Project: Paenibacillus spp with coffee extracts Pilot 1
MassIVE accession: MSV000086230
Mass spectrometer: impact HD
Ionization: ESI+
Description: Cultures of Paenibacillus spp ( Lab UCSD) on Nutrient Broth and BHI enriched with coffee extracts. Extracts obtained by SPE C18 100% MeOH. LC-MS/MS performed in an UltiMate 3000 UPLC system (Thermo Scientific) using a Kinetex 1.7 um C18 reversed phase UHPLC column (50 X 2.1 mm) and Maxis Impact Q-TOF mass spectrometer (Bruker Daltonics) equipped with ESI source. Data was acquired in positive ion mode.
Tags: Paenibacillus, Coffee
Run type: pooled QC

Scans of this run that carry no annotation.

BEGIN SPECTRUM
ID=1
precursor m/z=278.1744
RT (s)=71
Product m/z | RelativeIntensity
--- | ---
98.9370 | 999
105.0342 | 49
116.9506 | 366
117.0338 | 82
134.9636 | 154
150.9402 | 55
158.9694 | 50
176.9846 | 54
179.0591 | 60
191.0608 | 121
192.0643 | 48
204.0717 | 52
205.0799 | 90
233.1118 | 137
END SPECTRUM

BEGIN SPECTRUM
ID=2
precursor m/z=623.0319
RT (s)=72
Product m/z | RelativeIntensity
--- | ---
289.9279 | 83
331.9414 | 149
351.9500 | 100
393.9620 | 244
413.9691 | 163
415.9649 | 136
455.9818 | 204
457.9781 | 71
475.9892 | 246
477.9845 | 393
540.0034 | 999
541.0076 | 93
558.0153 | 330
623.0316 | 823
END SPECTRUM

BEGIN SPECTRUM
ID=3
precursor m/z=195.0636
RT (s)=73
Product m/z | RelativeIntensity
--- | ---
70.0206 | 42
70.9144 | 40
72.8944 | 44
83.0190 | 73
98.0212 | 56
110.0351 | 251
123.0090 | 138
132.9263 | 167
138.0347 | 999
139.0377 | 61
150.9391 | 139
154.0439 | 49
173.9589 | 43
195.0645 | 251
END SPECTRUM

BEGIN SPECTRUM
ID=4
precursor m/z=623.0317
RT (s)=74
Product m/z | RelativeIntensity
--- | ---
289.9274 | 77
331.9411 | 149
351.9487 | 100
393.9611 | 269
413.9700 | 170
415.9645 | 148
455.9815 | 235
457.9783 | 63
475.9893 | 258
477.9843 | 420
540.0034 | 999
541.0061 | 108
558.0147 | 339
623.0316 | 836
END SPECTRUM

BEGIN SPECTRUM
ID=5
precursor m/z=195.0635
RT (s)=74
Product m/z | RelativeIntensity
--- | ---
70.0204 | 53
72.8937 | 95
83.0195 | 95
90.9084 | 48
109.0026 | 63
110.0353 | 307
123.0089 | 259
132.9254 | 197
138.0344 | 999
139.0372 | 79
142.9232 | 47
150.9392 | 189
154.0449 | 107
195.0628 | 270
END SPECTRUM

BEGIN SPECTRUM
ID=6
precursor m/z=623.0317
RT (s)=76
Product m/z | RelativeIntensity
--- | ---
289.9276 | 95
331.9414 | 138
351.9485 | 112
393.9615 | 272
413.9694 | 157
415.9645 | 146
455.9820 | 212
457.9773 | 66
475.9886 | 251
477.9846 | 397
540.0038 | 999
541.0059 | 99
558.0148 | 331
623.0316 | 801
END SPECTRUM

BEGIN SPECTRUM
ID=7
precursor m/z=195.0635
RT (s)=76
Product m/z | RelativeIntensity
--- | ---
70.0199 | 54
72.8937 | 78
83.0188 | 81
98.0223 | 41
109.0049 | 53
110.0351 | 291
123.0085 | 147
124.0781 | 40
132.9252 | 170
138.0345 | 999
142.9221 | 35
150.9393 | 190
154.0447 | 80
195.0627 | 257
END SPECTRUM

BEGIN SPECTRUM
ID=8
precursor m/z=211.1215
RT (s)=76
Product m/z | RelativeIntensity
--- | ---
70.0214 | 486
98.0217 | 287
114.0559 | 239
132.9289 | 181
138.0955 | 619
150.9400 | 190
153.0367 | 151
154.0449 | 999
155.0516 | 147
155.1252 | 133
166.0957 | 128
183.1229 | 216
194.0927 | 136
211.1212 | 514
END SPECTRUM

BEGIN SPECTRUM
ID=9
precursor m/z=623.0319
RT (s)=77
Product m/z | RelativeIntensity
--- | ---
289.9276 | 100
331.9407 | 157
351.9500 | 110
393.9617 | 278
413.9682 | 195
415.9646 | 151
455.9815 | 237
457.9763 | 73
475.9883 | 287
477.9845 | 387
540.0030 | 999
541.0056 | 102
558.0151 | 359
623.0308 | 812
END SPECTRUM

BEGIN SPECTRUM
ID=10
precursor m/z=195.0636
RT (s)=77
Product m/z | RelativeIntensity
--- | ---
70.0209 | 62
72.8943 | 65
83.0187 | 88
98.0225 | 31
110.0350 | 218
123.0092 | 148
124.0790 | 37
132.9246 | 118
138.0346 | 999
139.0357 | 49
142.9233 | 52
150.9386 | 157
154.0437 | 91
195.0628 | 217
END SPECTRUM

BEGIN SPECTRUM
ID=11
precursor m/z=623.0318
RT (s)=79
Product m/z | RelativeIntensity
--- | ---
289.9276 | 83
331.9411 | 127
351.9494 | 93
393.9614 | 241
413.9695 | 160
415.9656 | 123
455.9818 | 214
457.9768 | 68
475.9891 | 247
477.9839 | 388
540.0034 | 999
541.0059 | 88
558.0137 | 347
623.0317 | 812
END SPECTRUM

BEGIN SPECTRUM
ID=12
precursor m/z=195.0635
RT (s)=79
Product m/z | RelativeIntensity
--- | ---
70.0220 | 41
70.9149 | 49
72.8939 | 52
83.0194 | 85
98.0222 | 44
109.0035 | 55
110.0345 | 279
123.0084 | 171
132.9262 | 131
138.0346 | 999
139.0365 | 80
150.9393 | 149
154.0447 | 88
195.0637 | 254
END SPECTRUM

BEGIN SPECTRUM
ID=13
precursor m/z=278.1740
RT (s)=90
Product m/z | RelativeIntensity
--- | ---
91.0164 | 80
98.9374 | 999
105.0326 | 97
116.9512 | 415
117.0354 | 80
134.9647 | 143
155.0565 | 93
158.9660 | 60
176.9814 | 70
191.0590 | 178
205.0776 | 78
218.0856 | 125
233.1113 | 69
278.1718 | 80
END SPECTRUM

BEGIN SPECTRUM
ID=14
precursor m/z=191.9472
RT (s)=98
Product m/z | RelativeIntensity
--- | ---
83.0187 | 100
109.0037 | 47
110.0352 | 185
116.9497 | 70
123.0094 | 118
132.9257 | 128
138.0346 | 999
150.9397 | 94
END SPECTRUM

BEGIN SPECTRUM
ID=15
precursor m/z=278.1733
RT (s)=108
Product m/z | RelativeIntensity
--- | ---
91.0147 | 72
98.9372 | 999
116.9505 | 414
117.0356 | 95
132.9250 | 76
134.9639 | 174
152.9789 | 87
155.0562 | 56
176.9798 | 74
178.0497 | 70
191.0586 | 139
203.0613 | 66
218.0864 | 72
233.1113 | 95
END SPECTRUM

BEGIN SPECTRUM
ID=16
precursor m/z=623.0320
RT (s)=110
Product m/z | RelativeIntensity
--- | ---
289.9283 | 99
331.9417 | 145
351.9493 | 107
393.9623 | 277
413.9683 | 154
415.9645 | 145
455.9824 | 214
457.9778 | 78
475.9891 | 255
477.9850 | 405
540.0036 | 999
541.0062 | 95
558.0153 | 339
623.0314 | 841
END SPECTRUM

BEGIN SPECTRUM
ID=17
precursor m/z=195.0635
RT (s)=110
Product m/z | RelativeIntensity
--- | ---
72.8930 | 55
83.0194 | 78
98.0218 | 59
109.0039 | 53
110.0353 | 290
123.0083 | 158
124.0800 | 39
132.9263 | 142
138.0345 | 999
139.0381 | 70
142.9228 | 56
150.9398 | 160
154.0452 | 99
195.0636 | 280
END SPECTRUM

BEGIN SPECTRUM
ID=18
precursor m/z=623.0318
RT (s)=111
Product m/z | RelativeIntensity
--- | ---
289.9279 | 80
331.9416 | 136
351.9492 | 98
393.9619 | 256
413.9694 | 147
415.9655 | 161
455.9823 | 229
457.9774 | 70
475.9886 | 233
477.9847 | 382
540.0036 | 999
541.0059 | 103
558.0149 | 333
623.0323 | 813
END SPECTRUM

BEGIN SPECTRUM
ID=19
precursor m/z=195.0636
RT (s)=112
Product m/z | RelativeIntensity
--- | ---
72.8943 | 36
83.0189 | 63
98.0237 | 34
109.0032 | 38
110.0353 | 235
123.0096 | 136
124.0793 | 45
132.9265 | 111
138.0347 | 999
139.0374 | 51
150.9387 | 114
154.0442 | 78
155.9441 | 32
195.0631 | 200
END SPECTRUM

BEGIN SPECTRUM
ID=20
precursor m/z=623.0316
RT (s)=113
Product m/z | RelativeIntensity
--- | ---
289.9280 | 86
331.9412 | 145
351.9486 | 85
393.9617 | 272
413.9687 | 156
415.9642 | 144
455.9813 | 189
457.9769 | 75
475.9885 | 239
477.9836 | 396
540.0027 | 999
541.0063 | 87
558.0146 | 344
623.0315 | 876
END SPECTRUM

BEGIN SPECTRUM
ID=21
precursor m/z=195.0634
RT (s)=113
Product m/z | RelativeIntensity
--- | ---
70.0216 | 51
72.8936 | 50
83.0191 | 83
109.0037 | 71
110.0348 | 265
123.0089 | 168
124.0780 | 47
132.9261 | 231
138.0346 | 999
142.9227 | 44
150.9395 | 146
154.0432 | 105
155.9431 | 42
195.0634 | 313
END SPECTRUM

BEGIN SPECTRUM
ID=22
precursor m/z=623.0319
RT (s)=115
Product m/z | RelativeIntensity
--- | ---
289.9272 | 93
331.9416 | 142
351.9480 | 97
393.9620 | 284
413.9684 | 164
415.9640 | 148
455.9813 | 235
457.9775 | 70
475.9888 | 256
477.9843 | 378
540.0029 | 999
541.0068 | 113
558.0145 | 345
623.0322 | 799
END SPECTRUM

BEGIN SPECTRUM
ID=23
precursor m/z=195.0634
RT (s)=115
Product m/z | RelativeIntensity
--- | ---
70.0212 | 38
72.8942 | 37
83.0190 | 61
98.0225 | 59
109.0024 | 50
110.0351 | 207
123.0090 | 132
124.0780 | 49
132.9263 | 165
138.0346 | 999
139.0376 | 45
150.9389 | 147
154.0449 | 73
195.0629 | 237
END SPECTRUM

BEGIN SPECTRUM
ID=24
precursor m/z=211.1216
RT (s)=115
Product m/z | RelativeIntensity
--- | ---
70.0210 | 724
72.8940 | 112
86.0569 | 114
98.0213 | 304
110.0223 | 115
114.0559 | 342
132.9245 | 244
138.0965 | 557
150.9391 | 266
154.0450 | 999
155.0522 | 137
155.1252 | 155
183.1228 | 340
211.1214 | 495
END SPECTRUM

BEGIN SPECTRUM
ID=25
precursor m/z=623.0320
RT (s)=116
Product m/z | RelativeIntensity
--- | ---
289.9282 | 82
331.9406 | 136
351.9489 | 87
393.9623 | 240
413.9692 | 160
415.9649 | 151
455.9813 | 207
457.9771 | 71
475.9881 | 244
477.9847 | 361
540.0033 | 999
541.0057 | 86
558.0142 | 312
623.0316 | 844
END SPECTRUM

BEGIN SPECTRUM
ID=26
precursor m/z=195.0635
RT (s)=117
Product m/z | RelativeIntensity
--- | ---
70.9140 | 45
72.8932 | 77
83.0186 | 51
90.9078 | 43
110.0352 | 258
123.0085 | 120
124.0794 | 35
132.9255 | 151
138.0345 | 999
139.0367 | 41
142.9231 | 49
150.9393 | 170
154.0454 | 107
195.0636 | 247
END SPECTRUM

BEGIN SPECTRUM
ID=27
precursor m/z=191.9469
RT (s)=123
Product m/z | RelativeIntensity
--- | ---
83.0189 | 55
98.9366 | 104
109.0008 | 47
110.0340 | 157
112.9548 | 54
116.9495 | 89
123.0081 | 159
132.9254 | 120
138.0345 | 999
148.9439 | 51
150.9408 | 119
END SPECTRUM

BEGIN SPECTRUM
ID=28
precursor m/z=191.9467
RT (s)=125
Product m/z | RelativeIntensity
--- | ---
69.0009 | 78
83.0202 | 61
98.9371 | 131
108.0174 | 51
109.0014 | 49
110.0345 | 288
116.9500 | 69
120.0485 | 52
123.0092 | 178
130.9707 | 59
132.9250 | 83
138.0339 | 999
150.9380 | 121
END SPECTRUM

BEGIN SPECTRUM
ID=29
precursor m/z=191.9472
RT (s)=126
Product m/z | RelativeIntensity
--- | ---
83.0182 | 65
98.0203 | 55
98.9364 | 218
110.0351 | 281
112.9587 | 60
116.9508 | 81
123.0104 | 198
132.9273 | 90
138.0349 | 999
142.9201 | 48
148.9845 | 89
150.9381 | 98
163.0325 | 48
END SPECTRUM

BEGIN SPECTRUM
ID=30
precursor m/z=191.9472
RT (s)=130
Product m/z | RelativeIntensity
--- | ---
83.0188 | 82
98.0218 | 50
98.9366 | 223
110.0363 | 223
123.0090 | 177
130.9683 | 59
132.9263 | 87
138.0349 | 999
142.9241 | 63
150.9393 | 60
END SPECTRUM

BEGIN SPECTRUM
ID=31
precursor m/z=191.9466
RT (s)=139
Product m/z | RelativeIntensity
--- | ---
83.0210 | 90
98.0210 | 56
98.9375 | 107
110.0349 | 157
123.0086 | 143
130.9692 | 55
132.9265 | 83
138.0338 | 999
148.9834 | 52
150.9372 | 75
END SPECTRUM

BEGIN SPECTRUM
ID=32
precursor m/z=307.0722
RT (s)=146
Product m/z | RelativeIntensity
--- | ---
96.0306 | 180
108.0074 | 181
120.0093 | 404
122.0349 | 127
123.0451 | 563
124.0523 | 999
136.0068 | 353
148.0195 | 284
183.9805 | 337
186.0072 | 256
204.0197 | 691
213.0916 | 182
241.0881 | 610
307.0711 | 527
END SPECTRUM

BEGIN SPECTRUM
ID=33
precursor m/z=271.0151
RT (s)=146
Product m/z | RelativeIntensity
--- | ---
64.9929 | 46
74.9582 | 20
92.0100 | 443
93.0132 | 21
98.9363 | 49
108.0078 | 999
109.0117 | 41
110.0247 | 56
115.9927 | 117
116.9506 | 33
155.9822 | 660
156.9854 | 36
183.1236 | 25
211.1239 | 52
END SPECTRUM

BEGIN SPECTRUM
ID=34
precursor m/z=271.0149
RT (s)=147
Product m/z | RelativeIntensity
--- | ---
64.9937 | 61
80.0077 | 30
92.0100 | 544
93.0136 | 26
108.0079 | 999
109.0114 | 51
110.0236 | 76
115.9924 | 132
155.9821 | 581
156.9851 | 23
157.9788 | 22
END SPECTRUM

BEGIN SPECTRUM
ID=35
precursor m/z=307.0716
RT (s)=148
Product m/z | RelativeIntensity
--- | ---
92.9939 | 209
96.0301 | 152
108.0080 | 173
120.0096 | 436
123.0450 | 659
124.0530 | 999
136.0068 | 311
148.0206 | 243
183.9800 | 397
186.0081 | 249
204.0201 | 523
213.0906 | 183
241.0885 | 621
307.0709 | 563
END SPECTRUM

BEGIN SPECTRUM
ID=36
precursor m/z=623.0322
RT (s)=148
Product m/z | RelativeIntensity
--- | ---
289.9276 | 67
331.9417 | 126
351.9495 | 95
393.9618 | 246
413.9684 | 175
415.9648 | 138
455.9815 | 201
457.9766 | 60
475.9887 | 229
477.9839 | 389
540.0028 | 999
541.0067 | 88
558.0141 | 359
623.0321 | 926
END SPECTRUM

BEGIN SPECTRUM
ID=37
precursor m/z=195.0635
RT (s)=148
Product m/z | RelativeIntensity
--- | ---
69.0002 | 38
70.0214 | 55
72.8932 | 49
83.0187 | 97
97.8989 | 37
110.0353 | 293
123.0092 | 124
132.9263 | 131
138.0347 | 999
139.0344 | 34
142.9237 | 49
150.9395 | 126
154.0448 | 65
195.0636 | 283
END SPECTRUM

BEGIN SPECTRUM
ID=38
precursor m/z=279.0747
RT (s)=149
Product m/z | RelativeIntensity
--- | ---
92.0101 | 280
93.0162 | 37
95.0213 | 53
98.9373 | 34
108.0080 | 619
122.0372 | 95
123.0445 | 36
124.0531 | 999
125.0559 | 51
155.9821 | 415
186.0076 | 270
204.0204 | 506
213.0912 | 209
279.0746 | 91
END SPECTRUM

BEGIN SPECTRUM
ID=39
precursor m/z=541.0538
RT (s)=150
Product m/z | RelativeIntensity
--- | ---
92.0100 | 23
108.0079 | 125
115.9927 | 31
155.9823 | 999
156.9853 | 86
157.9791 | 40
271.0148 | 541
272.0168 | 73
273.0119 | 46
END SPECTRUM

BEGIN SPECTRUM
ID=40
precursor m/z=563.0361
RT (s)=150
Product m/z | RelativeIntensity
--- | ---
108.0072 | 53
155.9823 | 297
186.0080 | 66
204.0208 | 91
271.0152 | 171
279.0747 | 260
292.9985 | 999
294.0000 | 143
294.9948 | 58
308.9648 | 83
311.0090 | 86
326.9783 | 112
344.9892 | 253
363.0001 | 336
END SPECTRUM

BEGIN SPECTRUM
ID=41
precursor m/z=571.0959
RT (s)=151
Product m/z | RelativeIntensity
--- | ---
124.0534 | 36
155.9819 | 41
186.0078 | 24
204.0207 | 63
226.0047 | 32
279.0747 | 236
280.0784 | 42
292.9982 | 154
301.0583 | 999
302.0612 | 175
303.0566 | 55
344.9877 | 51
363.0010 | 77
371.0599 | 47
END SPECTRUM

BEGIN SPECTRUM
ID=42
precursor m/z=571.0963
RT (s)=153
Product m/z | RelativeIntensity
--- | ---
155.9829 | 27
186.0092 | 20
204.0199 | 43
226.0047 | 28
279.0741 | 119
292.9985 | 159
294.0004 | 32
301.0586 | 999
302.0610 | 155
303.0551 | 48
326.9772 | 21
344.9901 | 39
362.9987 | 61
END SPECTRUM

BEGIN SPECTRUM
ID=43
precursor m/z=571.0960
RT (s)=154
Product m/z | RelativeIntensity
--- | ---
124.0531 | 20
155.9820 | 46
204.0204 | 41
226.0040 | 32
279.0732 | 96
292.9976 | 154
301.0584 | 999
302.0609 | 186
303.0553 | 58
326.9761 | 24
344.9877 | 34
362.9986 | 56
371.0594 | 21
END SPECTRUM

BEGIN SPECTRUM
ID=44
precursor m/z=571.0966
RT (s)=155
Product m/z | RelativeIntensity
--- | ---
124.0544 | 77
155.9819 | 84
204.0182 | 72
226.0007 | 39
279.0733 | 244
292.9985 | 156
295.1039 | 42
301.0588 | 999
302.0609 | 151
303.0577 | 49
308.9640 | 44
344.9875 | 73
362.9988 | 89
371.0590 | 141
END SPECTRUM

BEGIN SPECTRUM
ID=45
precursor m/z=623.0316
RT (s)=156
Product m/z | RelativeIntensity
--- | ---
289.9273 | 71
331.9414 | 129
351.9494 | 88
393.9611 | 265
413.9689 | 167
415.9644 | 140
455.9824 | 215
457.9769 | 60
475.9886 | 233
477.9839 | 339
540.0032 | 999
541.0048 | 99
558.0136 | 339
623.0314 | 863
END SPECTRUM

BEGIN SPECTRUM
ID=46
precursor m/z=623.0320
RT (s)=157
Product m/z | RelativeIntensity
--- | ---
289.9286 | 80
331.9409 | 120
351.9483 | 100
393.9620 | 217
413.9693 | 141
415.9654 | 141
455.9825 | 195
457.9787 | 72
475.9891 | 231
477.9841 | 362
540.0036 | 999
541.0071 | 94
558.0145 | 320
623.0321 | 847
END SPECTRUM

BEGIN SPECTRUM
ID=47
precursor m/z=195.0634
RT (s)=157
Product m/z | RelativeIntensity
--- | ---
70.0205 | 34
72.8948 | 38
83.0190 | 85
98.0209 | 40
109.0031 | 55
110.0353 | 334
123.0093 | 181
124.0772 | 45
132.9261 | 92
138.0346 | 999
139.0378 | 59
150.9385 | 92
154.0443 | 66
195.0636 | 230
END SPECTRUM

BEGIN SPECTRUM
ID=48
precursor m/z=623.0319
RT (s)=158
Product m/z | RelativeIntensity
--- | ---
289.9279 | 89
331.9418 | 153
351.9486 | 103
393.9611 | 269
413.9689 | 197
415.9641 | 167
455.9808 | 259
457.9771 | 70
475.9889 | 262
477.9848 | 433
540.0032 | 999
541.0059 | 105
558.0134 | 333
623.0322 | 887
END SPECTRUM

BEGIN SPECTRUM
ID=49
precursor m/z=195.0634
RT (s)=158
Product m/z | RelativeIntensity
--- | ---
70.0199 | 37
72.8939 | 40
83.0190 | 80
98.0229 | 33
109.0031 | 43
110.0355 | 272
123.0085 | 170
124.0787 | 33
132.9259 | 85
138.0347 | 999
142.9218 | 35
150.9382 | 88
154.0439 | 74
195.0638 | 244
END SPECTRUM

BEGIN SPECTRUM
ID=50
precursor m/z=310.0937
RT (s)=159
Product m/z | RelativeIntensity
--- | ---
98.9370 | 93
110.0351 | 32
116.9515 | 27
155.0503 | 42
182.0343 | 144
210.0326 | 354
210.0684 | 227
211.0348 | 60
211.0725 | 39
238.0667 | 999
239.0690 | 103
282.0593 | 593
283.0631 | 78
310.0934 | 415
END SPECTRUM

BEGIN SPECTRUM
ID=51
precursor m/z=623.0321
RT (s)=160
Product m/z | RelativeIntensity
--- | ---
289.9283 | 81
331.9408 | 138
351.9494 | 106
393.9620 | 250
413.9691 | 163
415.9640 | 147
455.9821 | 200
457.9779 | 63
475.9886 | 219
477.9837 | 369
540.0031 | 999
541.0075 | 103
558.0142 | 325
623.0321 | 821
END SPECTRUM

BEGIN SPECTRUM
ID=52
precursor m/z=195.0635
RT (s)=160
Product m/z | RelativeIntensity
--- | ---
69.0001 | 29
72.8929 | 28
83.0187 | 46
98.0215 | 30
109.0035 | 64
110.0351 | 326
123.0087 | 178
124.0787 | 34
132.9269 | 91
138.0347 | 999
139.0373 | 70
150.9383 | 73
154.0456 | 62
195.0633 | 305
END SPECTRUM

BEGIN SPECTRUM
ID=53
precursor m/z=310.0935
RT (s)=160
Product m/z | RelativeIntensity
--- | ---
98.9361 | 28
116.9511 | 51
155.0500 | 23
182.0346 | 141
210.0321 | 352
210.0684 | 262
211.0389 | 26
211.0722 | 51
238.0663 | 999
239.0699 | 119
245.0025 | 34
282.0600 | 727
283.0641 | 84
310.0930 | 370
END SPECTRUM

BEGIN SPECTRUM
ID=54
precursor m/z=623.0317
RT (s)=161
Product m/z | RelativeIntensity
--- | ---
289.9277 | 88
331.9417 | 142
351.9496 | 94
393.9617 | 282
413.9701 | 174
415.9643 | 157
455.9814 | 230
457.9772 | 72
475.9885 | 261
477.9847 | 389
540.0032 | 999
541.0073 | 88
558.0152 | 358
623.0314 | 856
END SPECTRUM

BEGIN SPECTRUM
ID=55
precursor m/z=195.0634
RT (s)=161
Product m/z | RelativeIntensity
--- | ---
70.0216 | 28
72.8937 | 39
83.0193 | 66
98.0220 | 40
109.0038 | 24
110.0353 | 267
123.0090 | 165
132.9260 | 84
138.0345 | 999
139.0380 | 38
150.9394 | 82
154.0441 | 63
169.1062 | 23
195.0631 | 234
END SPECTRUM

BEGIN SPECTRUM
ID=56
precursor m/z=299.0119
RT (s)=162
Product m/z | RelativeIntensity
--- | ---
64.9937 | 154
92.9950 | 151
98.9384 | 108
108.0070 | 263
115.9925 | 385
120.0103 | 999
121.0138 | 129
136.0086 | 457
148.0194 | 262
183.9801 | 670
238.0663 | 436
270.0989 | 106
274.9574 | 92
297.0803 | 152
END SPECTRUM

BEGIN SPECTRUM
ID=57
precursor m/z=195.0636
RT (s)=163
Product m/z | RelativeIntensity
--- | ---
70.0206 | 25
72.8934 | 26
83.0186 | 83
98.0217 | 40
109.0033 | 53
110.0350 | 294
123.0085 | 165
124.0777 | 37
132.9264 | 84
138.0345 | 999
139.0379 | 58
150.9388 | 87
154.0439 | 55
195.0628 | 227
END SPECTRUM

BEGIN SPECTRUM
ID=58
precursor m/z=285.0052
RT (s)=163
Product m/z | RelativeIntensity
--- | ---
64.9938 | 38
80.0075 | 32
92.0100 | 475
93.0130 | 21
108.0078 | 999
109.0110 | 64
110.0244 | 59
129.9835 | 104
131.9812 | 23
155.9822 | 732
156.9858 | 33
157.9794 | 26
END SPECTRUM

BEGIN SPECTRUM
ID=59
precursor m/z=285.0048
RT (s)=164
Product m/z | RelativeIntensity
--- | ---
64.9935 | 56
80.0076 | 30
92.0101 | 518
93.0137 | 22
108.0080 | 999
109.0114 | 41
110.0240 | 60
129.9840 | 94
131.9806 | 24
155.9822 | 575
156.9848 | 27
END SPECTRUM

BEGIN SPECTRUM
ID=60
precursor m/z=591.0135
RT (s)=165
Product m/z | RelativeIntensity
--- | ---
108.0083 | 42
155.9819 | 227
285.0048 | 157
287.0010 | 53
306.9882 | 999
307.9899 | 132
308.9859 | 316
309.9865 | 35
324.9998 | 40
340.9653 | 43
358.9778 | 101
360.9749 | 38
376.9893 | 142
378.9863 | 41
END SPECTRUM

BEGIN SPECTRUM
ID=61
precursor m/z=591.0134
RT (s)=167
Product m/z | RelativeIntensity
--- | ---
108.0075 | 32
155.9821 | 166
285.0045 | 83
287.0017 | 32
306.9880 | 999
307.9910 | 138
308.9851 | 320
309.9872 | 34
322.9528 | 45
324.9972 | 61
340.9656 | 44
358.9761 | 89
376.9891 | 117
378.9857 | 48
END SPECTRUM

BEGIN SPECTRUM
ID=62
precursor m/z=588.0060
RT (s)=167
Product m/z | RelativeIntensity
--- | ---
155.9821 | 162
285.0046 | 142
287.0031 | 33
301.0575 | 73
306.9879 | 999
307.9900 | 89
308.9847 | 123
322.9550 | 26
325.0000 | 51
340.9665 | 20
358.9789 | 47
376.9889 | 96
378.9856 | 32
END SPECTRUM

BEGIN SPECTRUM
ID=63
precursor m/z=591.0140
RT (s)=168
Product m/z | RelativeIntensity
--- | ---
108.0080 | 23
155.9823 | 172
285.0029 | 87
287.0030 | 27
306.9886 | 999
307.9898 | 122
308.9858 | 303
322.9536 | 39
324.9997 | 34
340.9651 | 31
358.9776 | 64
360.9762 | 31
376.9883 | 93
378.9871 | 46
END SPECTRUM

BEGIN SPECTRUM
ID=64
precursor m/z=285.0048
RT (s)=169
Product m/z | RelativeIntensity
--- | ---
64.9938 | 59
80.0077 | 31
92.0101 | 506
93.0134 | 27
108.0079 | 999
109.0117 | 50
110.0241 | 74
129.9839 | 90
131.9811 | 23
155.9822 | 552
156.9854 | 24
END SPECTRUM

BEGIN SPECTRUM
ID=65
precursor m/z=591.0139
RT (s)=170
Product m/z | RelativeIntensity
--- | ---
108.0076 | 40
155.9817 | 178
285.0041 | 97
287.0017 | 29
306.9878 | 999
307.9905 | 118
308.9849 | 380
309.9901 | 28
322.9548 | 34
324.9998 | 53
340.9688 | 25
358.9783 | 75
376.9875 | 129
378.9858 | 52
END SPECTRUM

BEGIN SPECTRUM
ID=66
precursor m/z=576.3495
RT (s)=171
Product m/z | RelativeIntensity
--- | ---
110.0351 | 358
116.0355 | 140
178.1071 | 211
183.1228 | 623
184.1257 | 110
211.1214 | 746
212.1259 | 146
223.1338 | 999
224.1382 | 123
229.1337 | 145
251.1317 | 788
252.1357 | 122
326.1935 | 248
461.2798 | 133
END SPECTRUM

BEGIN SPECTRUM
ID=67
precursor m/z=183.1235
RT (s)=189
Product m/z | RelativeIntensity
--- | ---
72.0370 | 999
98.9381 | 262
115.0184 | 43
116.9519 | 129
140.0186 | 25
152.9779 | 37
153.1084 | 56
168.0399 | 50
END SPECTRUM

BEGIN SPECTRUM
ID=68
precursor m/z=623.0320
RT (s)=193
Product m/z | RelativeIntensity
--- | ---
289.9283 | 68
331.9404 | 134
351.9487 | 86
393.9622 | 220
413.9700 | 167
415.9651 | 133
455.9817 | 193
457.9774 | 61
475.9904 | 202
477.9841 | 358
540.0035 | 999
541.0049 | 100
558.0139 | 348
623.0312 | 920
END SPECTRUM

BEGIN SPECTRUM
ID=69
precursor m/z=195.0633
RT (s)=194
Product m/z | RelativeIntensity
--- | ---
69.0002 | 32
70.0201 | 42
83.0187 | 58
98.0221 | 46
109.0033 | 68
110.0350 | 294
123.0083 | 160
124.0789 | 24
132.9258 | 58
138.0347 | 999
139.0373 | 50
150.9392 | 43
154.0447 | 36
195.0629 | 301
END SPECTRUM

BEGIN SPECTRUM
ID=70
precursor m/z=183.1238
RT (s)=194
Product m/z | RelativeIntensity
--- | ---
71.9091 | 50
72.0373 | 999
73.0088 | 58
81.0260 | 51
86.0562 | 47
98.9371 | 296
109.0429 | 44
115.0189 | 64
116.9521 | 71
134.9640 | 115
176.9559 | 100
END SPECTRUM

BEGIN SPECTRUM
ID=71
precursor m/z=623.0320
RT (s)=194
Product m/z | RelativeIntensity
--- | ---
289.9281 | 61
331.9419 | 117
351.9490 | 90
393.9619 | 234
413.9696 | 140
415.9653 | 147
455.9817 | 215
457.9778 | 66
475.9887 | 225
477.9845 | 362
540.0029 | 999
541.0059 | 89
558.0137 | 363
623.0316 | 891
END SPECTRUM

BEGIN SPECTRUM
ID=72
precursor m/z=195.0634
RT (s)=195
Product m/z | RelativeIntensity
--- | ---
69.0011 | 28
70.0208 | 37
83.0193 | 92
98.0218 | 50
109.0032 | 41
110.0352 | 308
123.0090 | 222
124.0793 | 26
132.9258 | 44
138.0346 | 999
139.0357 | 26
150.9395 | 30
154.0442 | 66
195.0629 | 224
END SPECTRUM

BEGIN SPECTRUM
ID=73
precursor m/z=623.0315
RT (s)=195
Product m/z | RelativeIntensity
--- | ---
289.9279 | 74
331.9408 | 130
351.9487 | 105
393.9616 | 233
413.9697 | 151
415.9652 | 154
455.9812 | 212
457.9787 | 72
475.9894 | 256
477.9848 | 373
540.0033 | 999
541.0068 | 97
558.0148 | 308
623.0311 | 882
END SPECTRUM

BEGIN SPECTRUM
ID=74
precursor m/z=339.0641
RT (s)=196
Product m/z | RelativeIntensity
--- | ---
98.9370 | 204
110.0350 | 333
120.0093 | 155
126.0323 | 159
136.0079 | 263
154.0320 | 999
155.0396 | 768
156.0475 | 918
157.0187 | 243
183.9833 | 265
201.0294 | 206
273.0819 | 323
292.9699 | 160
339.0615 | 600
END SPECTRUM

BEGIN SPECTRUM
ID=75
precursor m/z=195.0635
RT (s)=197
Product m/z | RelativeIntensity
--- | ---
69.0007 | 28
70.0204 | 35
83.0192 | 76
98.0210 | 28
109.0031 | 46
110.0352 | 330
123.0090 | 177
124.0775 | 28
132.9259 | 72
138.0345 | 999
139.0374 | 72
150.9397 | 37
154.0445 | 38
195.0636 | 231
END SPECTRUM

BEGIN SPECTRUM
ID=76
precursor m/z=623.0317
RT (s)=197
Product m/z | RelativeIntensity
--- | ---
289.9278 | 78
331.9413 | 133
351.9489 | 92
393.9622 | 246
413.9695 | 152
415.9651 | 145
455.9811 | 198
457.9764 | 76
475.9885 | 226
477.9842 | 399
540.0035 | 999
541.0054 | 99
558.0140 | 354
623.0314 | 869
END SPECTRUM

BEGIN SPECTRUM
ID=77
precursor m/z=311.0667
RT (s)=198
Product m/z | RelativeIntensity
--- | ---
92.0101 | 144
108.0079 | 414
127.0168 | 43
141.0221 | 48
154.0318 | 124
155.0392 | 73
155.9822 | 373
156.0477 | 999
157.0508 | 52
173.0316 | 107
218.0013 | 85
230.0591 | 60
245.0840 | 129
311.0668 | 135
END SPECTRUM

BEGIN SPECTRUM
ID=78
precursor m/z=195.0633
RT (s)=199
Product m/z | RelativeIntensity
--- | ---
70.0205 | 23
83.0190 | 96
98.0219 | 51
108.0078 | 25
109.0035 | 48
110.0347 | 253
123.0084 | 158
124.0770 | 40
132.9264 | 65
138.0344 | 999
139.0371 | 54
150.9393 | 62
154.0442 | 73
195.0636 | 242
END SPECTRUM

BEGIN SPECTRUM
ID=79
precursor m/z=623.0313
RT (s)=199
Product m/z | RelativeIntensity
--- | ---
155.9823 | 114
156.0478 | 127
245.0839 | 46
311.0670 | 999
312.0695 | 134
313.0648 | 46
393.9608 | 69
415.9640 | 48
455.9822 | 66
475.9886 | 82
477.9836 | 112
540.0031 | 300
558.0144 | 99
623.0314 | 274
END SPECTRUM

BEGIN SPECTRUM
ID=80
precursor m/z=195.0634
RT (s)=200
Product m/z | RelativeIntensity
--- | ---
81.0045 | 23
83.0195 | 61
98.0207 | 42
109.0030 | 43
110.0347 | 285
123.0087 | 131
124.0792 | 22
132.9256 | 52
138.0343 | 999
139.0374 | 49
150.9388 | 54
154.0448 | 69
195.0634 | 258
END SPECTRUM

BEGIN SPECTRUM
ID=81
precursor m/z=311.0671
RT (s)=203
Product m/z | RelativeIntensity
--- | ---
92.0101 | 179
108.0078 | 479
127.0175 | 53
141.0227 | 47
154.0314 | 166
155.0393 | 65
155.9823 | 367
156.0475 | 999
157.0502 | 62
173.0312 | 109
218.0010 | 60
230.0587 | 59
245.0844 | 95
311.0667 | 91
END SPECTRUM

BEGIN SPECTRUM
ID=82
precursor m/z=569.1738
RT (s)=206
Product m/z | RelativeIntensity
--- | ---
124.0527 | 130
129.0693 | 76
195.0666 | 99
204.0216 | 110
213.0886 | 175
279.0741 | 220
291.0757 | 999
292.0766 | 200
293.0695 | 89
318.1624 | 145
334.1533 | 151
382.1247 | 165
398.1189 | 659
399.1212 | 214
END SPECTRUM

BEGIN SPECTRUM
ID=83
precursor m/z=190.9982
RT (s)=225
Product m/z | RelativeIntensity
--- | ---
91.0146 | 51
98.9384 | 79
110.0345 | 81
115.0178 | 48
116.9501 | 57
123.0104 | 74
130.9686 | 29
138.0346 | 237
152.0292 | 49
165.0421 | 540
166.0446 | 28
178.0513 | 109
189.0448 | 999
END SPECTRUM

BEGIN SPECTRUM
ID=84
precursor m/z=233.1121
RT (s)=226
Product m/z | RelativeIntensity
--- | ---
91.0143 | 420
105.0330 | 296
117.0350 | 300
155.0560 | 204
178.0519 | 366
191.0604 | 748
192.0675 | 199
202.0546 | 214
203.0622 | 999
204.0701 | 625
205.0773 | 547
217.0793 | 453
218.0867 | 993
233.1111 | 542
END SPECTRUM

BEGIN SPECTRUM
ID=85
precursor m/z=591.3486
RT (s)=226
Product m/z | RelativeIntensity
--- | ---
91.0148 | 22
105.0333 | 31
117.0351 | 35
191.0603 | 32
233.1121 | 223
234.1153 | 44
278.1739 | 999
279.1773 | 250
280.1792 | 21
END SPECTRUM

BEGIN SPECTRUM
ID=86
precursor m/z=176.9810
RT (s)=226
Product m/z | RelativeIntensity
--- | ---
98.9375 | 462
104.0098 | 123
120.9717 | 119
128.0272 | 141
150.0161 | 132
152.0320 | 999
153.0372 | 173
END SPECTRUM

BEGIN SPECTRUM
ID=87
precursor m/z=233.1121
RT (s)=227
Product m/z | RelativeIntensity
--- | ---
91.0146 | 415
105.0329 | 244
117.0350 | 322
155.0561 | 249
178.0513 | 322
190.0531 | 183
191.0610 | 757
202.0538 | 179
203.0619 | 999
204.0692 | 657
205.0772 | 486
217.0792 | 460
218.0868 | 950
233.1117 | 471
END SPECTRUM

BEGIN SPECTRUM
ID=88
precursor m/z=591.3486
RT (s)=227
Product m/z | RelativeIntensity
--- | ---
91.0141 | 21
105.0324 | 28
117.0358 | 28
191.0609 | 29
233.1128 | 202
234.1155 | 40
278.1740 | 999
279.1778 | 226
280.1820 | 26
END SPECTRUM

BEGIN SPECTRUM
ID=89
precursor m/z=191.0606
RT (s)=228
Product m/z | RelativeIntensity
--- | ---
98.9374 | 15
110.0338 | 15
115.0184 | 44
138.0345 | 25
152.0331 | 38
163.0263 | 17
165.0428 | 377
166.0452 | 23
168.0303 | 16
176.0354 | 31
178.0511 | 71
189.0452 | 648
191.0608 | 999
END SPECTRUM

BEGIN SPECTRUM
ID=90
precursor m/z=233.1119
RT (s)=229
Product m/z | RelativeIntensity
--- | ---
91.0146 | 484
105.0329 | 298
117.0348 | 351
155.0563 | 200
178.0510 | 317
190.0527 | 180
191.0611 | 721
192.0676 | 204
203.0618 | 999
204.0690 | 592
205.0779 | 462
217.0793 | 511
218.0866 | 982
233.1118 | 460
END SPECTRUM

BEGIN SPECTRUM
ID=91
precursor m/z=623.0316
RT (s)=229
Product m/z | RelativeIntensity
--- | ---
289.9284 | 83
331.9420 | 123
351.9483 | 95
393.9618 | 236
413.9693 | 148
415.9640 | 140
455.9811 | 184
457.9775 | 84
475.9889 | 230
477.9843 | 429
540.0038 | 999
541.0062 | 99
558.0138 | 345
623.0315 | 864
END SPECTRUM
